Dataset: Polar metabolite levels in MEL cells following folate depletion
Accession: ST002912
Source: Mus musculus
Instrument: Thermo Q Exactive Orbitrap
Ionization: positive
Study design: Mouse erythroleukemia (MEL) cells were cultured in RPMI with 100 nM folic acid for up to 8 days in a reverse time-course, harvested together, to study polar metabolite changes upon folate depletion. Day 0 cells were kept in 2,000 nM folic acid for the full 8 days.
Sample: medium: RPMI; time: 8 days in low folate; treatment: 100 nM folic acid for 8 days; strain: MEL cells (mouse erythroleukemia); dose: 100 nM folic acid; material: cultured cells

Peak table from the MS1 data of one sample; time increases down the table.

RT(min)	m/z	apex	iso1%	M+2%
2.13	350.180	1.9e5	-	-
2.13	267.180	1.8e5	-	-
2.13	269.222	1.4e5	-	-
2.13	326.217	1.3e5	-	-
2.13	378.212	1.1e5	-	-
2.13	322.185	1.1e5	-	-
2.13	259.151	1.1e5	-	-
2.13	268.211	1.1e5	-	-
2.13	353.047	9.1e4	-	-
2.13	355.116	8.8e4	-	-
2.13	492.301	8.8e4	-	-
2.13	372.259	7.5e5	16	-
2.13	314.180	1.4e5	-	-
2.15	230.175	8.0e5	-	-
2.15	275.232	7.2e5	18	-
2.15	327.201	6.8e5	13	-
2.15	212.164	6.4e5	-	-
2.15	245.186	4.8e5	-	-
2.15	164.074	4.1e5	-	-
2.15	266.222	3.2e5	-	-
2.15	534.312	3.0e5	36	-
2.15	288.180	2.5e5	-	-
2.15	578.337	2.1e5	-	-
2.15	428.249	2.0e5	-	-
2.15	358.233	2.0e5	-	-
2.15	310.185	1.9e5	-	-
2.15	409.183	1.8e5	-	-
2.15	301.293	1.7e5	-	-
2.15	212.212	1.4e5	-	-
2.15	831.571	1.3e5	-	-
2.15	836.540	1.3e5	-	-
2.15	274.257	1.3e5	-	-
2.15	282.217	1.3e5	-	-
2.15	321.147	1.2e5	-	-
2.15	528.274	1.1e5	-	-
2.15	372.274	1.1e5	-	-
2.15	494.266	9.9e4	-	-
2.15	388.233	9.8e4	-	-
2.16	407.311	1.4e5	-	-
2.16	448.275	1.0e5	-	-
2.16	354.228	9.2e4	-	-
2.18	478.300	4.7e5	20	-
2.18	500.306	4.5e5	29	-
2.18	172.133	4.1e5	-	-
2.18	142.123	4.0e5	-	-
2.18	219.113	4.0e5	-	-
2.18	526.258	3.2e5	41	-
2.18	270.154	2.7e5	-	-
2.18	156.138	2.7e5	-	-
2.18	453.343	2.6e5	34	-
2.18	316.284	2.5e5	-	-
2.18	315.263	2.2e5	-	-
2.18	276.180	1.9e5	-	-
2.18	450.269	1.9e5	-	-
2.18	116.107	1.9e5	-	-
2.18	384.222	1.8e5	-	-
2.18	158.118	1.8e5	-	-
2.18	514.322	1.6e5	-	-
2.18	330.191	1.5e5	-	-
2.18	326.197	1.5e5	-	-
2.18	271.165	1.4e5	-	-
2.18	253.128	1.4e5	-	-
2.18	313.175	1.2e5	-	-
2.18	252.144	1.1e5	-	-
2.18	368.228	9.5e4	-	-
2.18	286.274	9.3e4	-	-
2.18	396.274	9.2e4	-	-
2.18	296.149	8.9e4	-	-
2.18	340.175	8.8e4	-	-
2.18	315.134	8.8e4	-	-
2.18	362.253	6.4e5	17	-
2.18	490.285	4.7e5	20	-
2.18	404.249	2.1e5	-	-
2.18	265.165	1.4e5	-	-
2.18	371.181	1.4e5	-	-
2.18	320.170	1.3e5	-	-
2.20	174.149	7.3e5	-	-
2.20	261.217	6.3e5	-	-
2.20	198.149	6.2e5	-	-
2.20	216.159	6.1e5	-	-
2.20	257.149	5.7e5	-	-
2.20	202.086	4.3e5	-	-
2.20	275.142	4.0e5	28	-
2.20	209.138	4.0e5	-	-
2.20	176.074	3.6e5	-	-
2.20	246.170	3.4e5	-	-
2.20	288.157	3.4e5	-	-
2.20	231.170	3.2e5	-	-
2.20	219.206	3.2e5	-	-
2.20	298.185	3.2e5	-	-
2.20	486.290	3.0e5	-	-
2.20	218.084	2.9e5	-	-
2.20	348.238	2.8e5	-	-
2.20	261.131	2.7e5	-	-
2.20	320.206	2.5e5	-	-
2.20	296.170	2.5e5	-	-
2.20	324.201	2.5e5	-	-
2.20	464.285	2.5e5	-	-
2.20	260.185	2.5e5	-	-
2.20	400.218	2.4e5	-	-
2.20	334.222	2.3e5	-	-
2.20	282.172	2.2e5	-	-
2.20	340.259	2.0e5	-	-
2.20	380.255	2.0e5	-	-
2.20	230.139	1.9e5	-	-
2.20	374.171	1.9e5	-	-
2.20	303.227	1.8e5	-	-
2.20	771.569	1.7e5	-	-
2.20	444.244	1.7e5	-	-
2.20	304.211	1.7e5	-	-
2.20	170.096	1.6e5	-	-
2.20	346.258	1.5e5	-	-
2.20	272.149	1.3e5	-	-
2.20	91.743	1.3e5	-	-
2.20	372.186	1.3e5	-	-
2.20	316.175	1.2e5	-	-
2.20	264.180	1.2e5	-	-
2.20	436.254	1.2e5	-	-
2.20	346.222	1.1e5	-	-
2.20	348.201	1.1e5	-	-
2.20	340.196	1.1e5	-	-
2.20	246.133	1.1e5	-	-
2.20	322.222	1.0e5	-	-
2.20	488.269	9.4e4	-	-
2.20	260.149	9.1e4	-	-
2.21	287.232	4.1e5	-	-
2.21	274.165	2.2e5	-	-
2.21	254.159	2.2e5	-	-
2.21	396.201	2.0e5	-	-
2.21	360.223	1.9e5	-	-
2.21	290.196	1.7e5	-	-
2.21	430.264	1.5e5	-	-
2.21	342.212	1.4e5	-	-
2.21	386.238	1.3e5	-	-
2.21	419.228	1.1e5	-	-
2.21	364.197	5.9e4	-	-
2.23	128.107	5.5e5	-	-
2.23	358.208	4.2e5	-	-
2.23	226.128	1.8e5	-	-
2.23	368.170	1.6e5	-	-
2.23	693.524	1.5e5	-	-
2.23	263.138	1.5e5	-	-
2.23	798.538	1.4e5	-	-
2.23	294.133	1.3e5	-	-
2.23	368.191	1.2e5	-	-
2.23	400.243	1.0e5	-	-
2.23	290.207	8.7e4	-	-
2.23	294.154	8.4e4	-	-
2.23	308.091	8.3e4	-	-
2.23	302.159	8.1e4	-	-
2.23	308.206	1.5e5	-	-
2.25	196.097	6.3e5	-	-
2.25	369.351	1.4e5	-	-
2.25	265.097	1.0e5	-	-
2.25	256.227	7.8e4	-	-
2.25	389.239	5.8e4	-	-
2.25	328.321	5.7e4	-	-
2.25	394.188	5.7e4	-	-
2.26	450.226	7.4e4	-	-
2.26	323.169	5.9e4	-	-
2.28	186.112	4.4e5	-	-
2.28	344.242	1.2e5	-	-
2.28	648.628	1.1e5	-	-
2.28	722.595	1.1e5	-	-
2.28	97.991	9.1e4	-	-
2.28	288.112	8.7e4	-	-
2.28	462.190	6.6e4	-	-
2.28	378.357	6.1e4	-	-
2.28	264.144	5.8e4	-	-
2.30	177.112	3.4e5	-	-
2.30	322.164	2.7e5	-	-
2.30	815.690	2.4e5	-	-
2.30	778.572	1.5e5	-	-
2.30	250.051	1.4e5	-	-
2.30	136.062	1.1e5	-	-
2.30	83.060	1.0e5	-	-
2.30	356.191	7.9e4	-	-
2.30	328.223	7.9e4	-	-
2.30	254.175	7.0e4	-	-
2.30	318.156	7.0e4	-	-
2.30	259.165	6.7e4	-	-
2.30	316.196	6.7e4	-	-
2.32	135.101	8.8e4	-	-
2.32	298.346	6.5e4	-	-
2.35	174.112	1.7e5	-	-
2.35	247.166	1.2e5	-	-
2.35	728.556	1.1e5	-	-
2.35	787.663	1.1e5	-	-
2.35	796.581	7.6e4	-	-
2.37	816.640	1.1e5	-	-
2.37	173.128	9.7e4	-	-
2.37	125.107	9.7e4	-	-
2.37	256.155	8.9e4	-	-
2.37	373.242	5.7e4	-	-
2.40	361.365	2.3e5	-	-
2.40	228.232	7.9e4	-	-
2.40	340.268	7.4e4	-	-
2.40	288.112	7.3e4	-	-
2.40	254.175	7.2e4	-	-
2.40	354.336	7.0e4	-	-
